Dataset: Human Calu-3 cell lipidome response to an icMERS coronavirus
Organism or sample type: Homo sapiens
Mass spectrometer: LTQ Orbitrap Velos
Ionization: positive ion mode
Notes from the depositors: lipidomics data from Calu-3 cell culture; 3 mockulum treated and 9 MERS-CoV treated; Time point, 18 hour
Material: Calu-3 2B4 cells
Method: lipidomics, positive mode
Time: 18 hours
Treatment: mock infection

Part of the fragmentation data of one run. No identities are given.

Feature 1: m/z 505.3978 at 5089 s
major:
423.0898, 445.2395, 447.3036, 486.7925, 487.4555, 488.3927, 496.8858
minor:
283.0911, 375.3882, 393.2406, 417.3643, 420.2411, 421.1836, 424.1180, 429.4098, 442.3838, 443.4173, 446.2285, 459.5044, 461.4278, 463.1841, 469.4844

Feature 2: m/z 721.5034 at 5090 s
major:
184.0730, 185.0769
minor:
400.9977, 412.2384

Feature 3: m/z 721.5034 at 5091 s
major:
184.0477, 533.6707, 639.7912, 659.6982, 661.5694, 662.5154, 663.4309, 675.6281, 685.7787, 702.7513, 703.6686, 704.7559
minor:
185.1298, 415.4562, 469.4745, 563.5743, 633.4491, 636.3856, 637.3065, 639.0761, 664.2051, 685.0114

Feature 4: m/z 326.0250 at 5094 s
major:
223.9944, 224.9787, 266.9863, 267.0109
minor:
98.9838, 233.0361, 249.9742, 266.0049, 267.9932

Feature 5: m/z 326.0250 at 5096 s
major:
250.9800, 267.1101, 309.2654
minor:
123.0799, 133.0830, 136.9897, 175.0276, 183.0276, 197.0867, 245.1137, 269.1814, 285.2291, 308.3091, 310.3622

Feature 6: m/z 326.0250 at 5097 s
major:
265.9222, 267.1274, 307.3198, 308.2293
minor:
95.0556, 181.0583, 237.1512, 238.1427, 241.0103, 252.1915, 263.1397, 268.1718, 283.1747, 284.0721, 291.3302, 309.1993

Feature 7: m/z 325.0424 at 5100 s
major:
265.0203, 266.1356, 267.1153, 306.2878, 307.2512
minor:
111.0483, 123.1084, 137.1416, 181.0871, 193.0598, 237.1779, 243.1646, 251.2152, 263.1978, 264.1057, 268.2491, 278.0306, 279.2152, 283.2186, 289.2867, 296.3577

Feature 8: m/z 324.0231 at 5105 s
major:
238.9904, 263.2132, 264.0600, 265.1069, 266.0615, 305.3594, 306.2976, 307.3073
minor:
151.0949, 179.0458, 180.0672, 181.1163, 221.0884, 225.1998, 235.2139, 236.1960, 279.2833, 280.2681, 281.1898, 282.1176, 287.3176, 296.3245

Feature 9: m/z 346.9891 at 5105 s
major:
104.9920, 161.0181, 184.9850, 198.1260, 205.0411, 286.9818, 291.0844, 319.2960, 329.1705
minor:
132.1242, 293.9739

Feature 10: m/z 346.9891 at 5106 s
major:
187.0325, 265.0164, 285.1957, 287.2008, 289.1230, 328.3243, 329.3077
minor:
151.1477, 163.0783, 193.1030, 203.8782, 209.0617, 221.1829, 229.1710, 247.1017, 248.2590, 291.1437, 301.3090, 303.8599, 305.0819, 311.2366, 330.2472

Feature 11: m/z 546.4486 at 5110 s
major:
447.4107, 486.4105, 528.5339, 529.4012
minor:
294.2908, 428.2592, 437.2192, 458.2968, 461.1941, 462.0201, 464.0407, 465.1333, 470.3451, 472.3972, 485.3623, 487.2507, 488.2783, 489.3752, 510.5224, 527.8205, 537.6110

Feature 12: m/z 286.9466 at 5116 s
major:
104.9920, 177.0672

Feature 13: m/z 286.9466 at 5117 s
major:
104.9389, 205.0227, 227.1710, 228.9485, 269.2961
minor:
139.0979, 177.0213, 191.1790, 213.1220, 217.2558, 224.2334, 226.1715, 228.2340, 231.2155, 244.1200, 245.1003, 270.2155

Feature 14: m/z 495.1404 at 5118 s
major:
259.0644, 383.1401, 439.2024
minor:
327.0767

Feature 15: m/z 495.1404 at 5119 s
major:
259.0187, 439.2547, 477.4495
minor:
383.1992, 413.2719, 434.4061, 435.3085, 437.2775, 476.4225

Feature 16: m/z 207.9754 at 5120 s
major:
123.1509, 148.0485, 150.0515, 164.0895, 165.0727, 166.0500, 166.9538, 179.1009, 180.1612, 189.1423, 190.1372, 191.2328
minor:
110.0676, 111.0636, 120.0235, 122.0047, 125.0319, 138.1113, 147.1871, 149.0962, 173.0679, 184.9062

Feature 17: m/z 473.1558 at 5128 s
major:
103.0751, 104.9919, 195.0357, 237.0824, 361.1564, 417.2184
minor:
116.9679, 123.1181, 181.0823, 200.8326, 206.9672, 211.0914, 217.0178, 296.9419, 319.1023

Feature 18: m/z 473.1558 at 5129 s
major:
236.9923, 413.2718, 417.1755, 455.3642
minor:
194.9487, 286.9261, 341.2519, 385.2062, 388.0684, 391.0732, 399.1747, 414.6864, 415.3458, 437.4020, 454.4634, 456.3028

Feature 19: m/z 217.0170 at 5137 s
major:
155.0298, 157.0438, 173.1370, 199.0927
minor:
59.0654, 114.0978, 115.1449, 158.1023, 161.1186, 175.0648, 176.0138, 198.1344, 200.0340

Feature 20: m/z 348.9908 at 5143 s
major:
289.1276, 290.9945, 331.3088, 340.3743
minor:
111.0872, 123.0925, 186.9353, 207.1246, 221.2517, 233.1772, 251.0912, 261.1977, 263.9546, 267.0648, 287.1326, 299.2849, 303.2929, 305.2929, 307.1425, 313.2893, 330.2594, 332.2209

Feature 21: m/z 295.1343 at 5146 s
major:
179.0684, 235.1726, 237.1060, 277.2410, 278.3065
minor:
109.1098, 123.0587, 137.0837, 157.0764, 159.0947, 165.1293, 177.1534, 181.1191, 207.1534, 221.1882, 249.1891, 251.2092, 253.1913, 259.2751, 267.2299, 276.3104

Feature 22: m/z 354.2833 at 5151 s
major:
102.9957, 175.0164, 336.3432, 337.3198
minor:
267.0594, 294.1725, 295.1856, 296.1462, 318.2422

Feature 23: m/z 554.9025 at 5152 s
major:
104.9917, 123.0423, 195.0991, 297.3327, 298.3351, 367.2045, 383.2077, 413.9174, 436.9371, 532.6000
minor:
92.0977, 99.9377, 111.9639, 147.0926, 186.0665, 220.9104, 267.1180, 309.1650, 332.3818, 356.1500, 383.4425

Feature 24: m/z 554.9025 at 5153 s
major:
469.3399, 470.3364, 494.4957, 495.3823, 497.2819, 536.5306, 537.6396, 538.4763
minor:
251.2372, 311.2691, 367.3875, 383.3810, 409.3594, 467.4044, 472.2236, 473.1739, 481.3918, 493.4487, 496.3793, 519.4609, 546.0508, 546.9736

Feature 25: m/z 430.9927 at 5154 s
major:
98.9837, 104.9919, 208.9528, 311.2939, 312.2963
minor:
210.9492, 343.0143

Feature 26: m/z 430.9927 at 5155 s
major:
237.1830, 311.3249, 318.9609, 320.8754, 342.9739, 349.0064, 371.2574, 373.2019, 412.4568, 413.4294
minor:
208.9552, 285.2381, 307.2173, 312.2429, 340.9107, 345.1197, 361.1865, 370.3071, 372.2755, 387.2113, 395.4250, 414.3134

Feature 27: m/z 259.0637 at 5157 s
major:
156.9215, 199.1320, 216.9850, 240.1915, 241.1956, 242.2337
minor:
143.1907, 151.1883, 159.0760, 177.0525, 187.1585, 198.1751, 201.1629, 215.1697, 218.0234, 231.1125

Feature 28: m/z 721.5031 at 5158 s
major:
184.0730
minor:
185.0761, 259.0638, 400.9957

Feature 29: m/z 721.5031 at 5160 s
major:
184.0079, 639.3837, 661.5655, 663.5638, 702.7129, 703.6161, 704.7137
minor:
397.1655, 437.3250, 475.4037, 492.2526, 533.3602, 537.6131, 589.5419, 597.6281, 615.0598, 633.5870, 636.2206, 637.1274, 662.6296, 664.5727, 679.7744

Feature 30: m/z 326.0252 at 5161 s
major:
98.9837, 223.9942, 224.9786, 266.9863, 267.0106
minor:
233.0356, 249.9738, 266.0051, 267.9930

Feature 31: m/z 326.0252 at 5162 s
major:
251.1000, 267.0500, 309.2888
minor:
175.0547, 197.0874, 245.1011, 253.1659, 268.2429, 285.2656, 308.3300

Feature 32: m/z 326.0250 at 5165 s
major:
224.9785, 266.0055, 266.9889
minor:
223.9780

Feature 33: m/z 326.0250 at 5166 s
major:
266.0193, 267.1367, 307.1918, 308.2467
minor:
181.2007, 238.1556, 241.1994, 265.1148, 282.2229, 284.2983, 309.2703

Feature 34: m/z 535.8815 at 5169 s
major:
149.0446, 281.0504, 299.0613, 302.9084, 320.9182, 358.8429, 417.8560, 433.8512, 476.8693
minor:
104.9926, 109.1008, 147.0662, 261.9050, 304.9031, 322.9142, 341.0161, 344.9726, 374.8390, 392.8515, 415.0352, 434.8599, 451.8631

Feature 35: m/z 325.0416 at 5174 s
major:
264.9771, 265.9371, 267.1147, 289.2188, 306.1698, 307.2074
minor:
181.0054, 192.9957, 213.1299, 224.9916, 226.0981, 237.0925, 242.9990, 251.1943, 263.2353, 264.1159, 279.1953, 281.0967, 282.2357, 283.1465, 308.2504

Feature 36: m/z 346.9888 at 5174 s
major:
104.9920, 286.9795
minor:
90.9503, 92.0635

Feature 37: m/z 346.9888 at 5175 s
major:
259.1725, 265.0481, 287.1874, 289.0430, 303.2925, 329.2462
minor:
81.0413, 109.1213, 123.1071, 187.0853, 195.2126, 205.0597, 209.1517, 241.1523, 275.1524, 291.2020, 301.2402, 305.1242, 311.2651, 312.1484, 330.2563, 338.4108

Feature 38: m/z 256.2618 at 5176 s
major:
196.1096, 214.0702, 238.1239, 239.1451
minor:
97.0648, 116.1180, 123.1001, 129.0420, 154.0386, 168.0526, 171.2004, 172.0887, 175.0940, 197.1212, 198.0938, 210.1690, 211.1976, 213.0746, 215.0225, 220.2067, 221.1193

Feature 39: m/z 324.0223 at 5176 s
major:
222.9761, 264.0028, 264.9866
minor:
238.9997

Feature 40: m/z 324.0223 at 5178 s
major:
239.0404, 263.9973, 265.0775, 266.0204, 305.1677, 306.2017, 307.2291
minor:
179.0782, 180.0124, 195.1573, 209.1601, 221.0721, 224.1299, 225.1765, 235.2001, 236.1046, 263.1067, 268.1398, 277.3159, 282.1282, 288.1385, 296.2891

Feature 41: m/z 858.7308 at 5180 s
major:
183.9398, 773.5076, 776.6345, 798.9138, 799.7324, 800.7584, 801.4767, 841.1746
minor:
184.8625, 474.5460, 574.8918, 601.9605, 757.6472, 771.5833, 774.2086, 784.5411, 797.3448, 798.2014, 822.6766, 823.4242, 840.1379, 842.0251

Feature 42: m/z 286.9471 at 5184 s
major:
104.9920
minor:
177.0670

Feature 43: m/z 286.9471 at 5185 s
major:
104.9190, 204.9706, 227.0833, 229.0101, 268.2419, 269.1736
minor:
137.0537, 177.1281, 187.1917, 198.1063, 213.1566, 226.1389, 231.1915, 241.1497, 243.1925, 244.1432, 245.0854, 251.0553, 252.1894, 270.1011

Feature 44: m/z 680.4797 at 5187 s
major:
595.3687, 620.4666, 621.5882, 622.6299, 624.4685, 662.5553, 663.5466
minor:
535.4774, 592.5079, 594.2888, 596.3506, 598.3811, 599.2972, 603.2040, 606.5583, 608.7271, 619.3444, 623.4114, 637.8673, 638.6574, 644.7012, 645.7068

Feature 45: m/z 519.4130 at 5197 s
major:
437.0935, 459.2661, 461.2196, 501.4074
minor:
325.2239, 357.2128, 387.3465, 403.1541, 417.3385, 431.3851, 433.9741, 435.0578, 445.2599, 457.4319, 460.3081, 473.4858, 474.5770, 477.0679, 483.4734, 484.3500, 491.5389, 502.3825

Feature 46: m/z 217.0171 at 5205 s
major:
155.0499, 157.0284, 173.1077, 175.0154, 199.1122
minor:
59.0357, 115.1108, 129.0342, 134.9287, 158.0137, 159.0918, 161.1559, 181.2245, 189.1792, 200.1370

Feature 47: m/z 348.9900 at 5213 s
major:
267.0034, 289.1739, 331.2672, 332.2628
minor:
123.0353, 149.1327, 151.0841, 179.0664, 187.0829, 189.1765, 195.1575, 247.1861, 261.1799, 275.1913, 285.3458, 288.2476, 291.1193, 303.2712, 304.2938, 305.3058, 313.3419, 330.3568

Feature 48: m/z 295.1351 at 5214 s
major:
235.1608, 237.0703, 277.2339, 278.2961
minor:
123.0688, 137.0726, 149.0698, 177.1385, 179.0604, 180.8572, 193.1525, 221.0422, 222.2377, 236.0775, 249.2613, 253.0909, 259.2696

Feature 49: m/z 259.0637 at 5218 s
major:
156.9214, 199.1619, 216.9814, 241.2263, 242.1602
minor:
123.0938, 159.0988, 161.0738, 170.9691, 177.0849, 185.1005, 187.0952, 198.1768, 201.2326, 202.2527, 213.1145, 215.2195, 216.1967, 223.1625, 231.1782

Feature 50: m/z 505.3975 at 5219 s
major:
445.3055, 447.4230, 487.4295, 488.4095, 496.7708, 497.4105
minor:
311.1970, 333.3087, 387.3682, 391.3180, 393.3269, 419.9835, 421.1571, 423.1343, 431.3632, 443.3537, 444.6565, 446.3340, 455.4773, 460.9400, 463.4162, 469.4441

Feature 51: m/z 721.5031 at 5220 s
major:
184.0263, 636.4526, 637.1859, 639.1575, 661.3632, 662.3651, 663.4404, 702.7772, 703.7037, 704.6927
minor:
464.5040, 479.3816, 527.1853, 551.6752, 597.7838, 614.9486, 617.0858, 639.9926, 644.7363, 647.5872, 677.5796, 691.6682

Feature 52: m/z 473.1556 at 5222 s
major:
195.0356, 237.0825, 361.1560, 417.2180
minor:
103.0751, 116.9682, 227.0402, 296.9409, 325.1630, 393.6794

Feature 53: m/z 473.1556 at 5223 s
major:
237.0247, 413.1692, 417.2467, 455.3114
minor:
195.0621, 286.9567, 385.2760, 387.9866, 388.9949, 391.2718, 399.0851, 412.3672, 415.1779, 431.0687, 437.3122, 454.4006, 456.2729

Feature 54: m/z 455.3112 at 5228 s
major:
315.1980, 325.1221, 329.3813, 370.2474, 371.2750, 373.0434, 381.2286, 395.2799, 397.3046, 419.4550, 436.6750, 437.4776, 438.3481
minor:
209.0712, 267.1486, 283.1979, 311.2509, 353.3299, 359.0732, 367.3242, 369.3235, 396.2566

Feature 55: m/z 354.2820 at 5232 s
major:
103.0009, 175.0122, 336.3160, 337.2984
minor:
294.3006

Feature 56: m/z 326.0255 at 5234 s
major:
266.0194, 266.9861, 307.2990, 308.2600
minor:
193.1615, 237.2348, 265.1258, 268.1112, 284.1863, 309.2874

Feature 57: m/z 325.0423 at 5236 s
major:
265.0397, 265.9876, 267.1318, 306.2563, 307.2342
minor:
181.1732, 185.1878, 193.1223, 209.0675, 225.1487, 237.1409, 239.0774, 243.0500, 251.1865, 263.2350, 264.1456, 281.2679, 282.1988, 283.2831, 289.2560, 308.3477

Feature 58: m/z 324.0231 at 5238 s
major:
222.9763, 264.0029, 264.9867
minor:
238.9999

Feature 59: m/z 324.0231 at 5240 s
major:
235.1642, 239.0519, 264.0193, 264.9780, 266.1652, 305.3403, 306.3213, 307.2077
minor:
137.0304, 179.0722, 179.9917, 191.0862, 209.0853, 211.1330, 221.2121, 224.0800, 236.2067, 260.2543, 261.0366, 263.0759, 280.2564, 281.3447

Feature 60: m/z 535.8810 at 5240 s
major:
281.0504, 417.8560, 476.8693
minor:
149.0444, 299.0611, 302.9085, 304.9027, 320.9182, 322.9146, 358.8417, 374.8398, 415.0364, 433.8515, 434.8584, 451.8620

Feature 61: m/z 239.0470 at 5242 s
major:
116.9677, 117.9711, 138.0003, 161.9999, 179.0267, 180.9947, 195.0358, 196.0393, 197.0404
minor:
182.1536

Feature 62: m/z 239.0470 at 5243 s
major:
178.9925, 194.9969, 196.0314, 196.9921, 221.1737
minor:
133.0897, 177.1298, 180.0370, 181.1754, 182.2051, 220.2163, 222.2218

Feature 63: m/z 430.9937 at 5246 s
major:
98.9837, 104.9919, 208.9526, 311.2938
minor:
210.9495, 312.2968, 343.0123
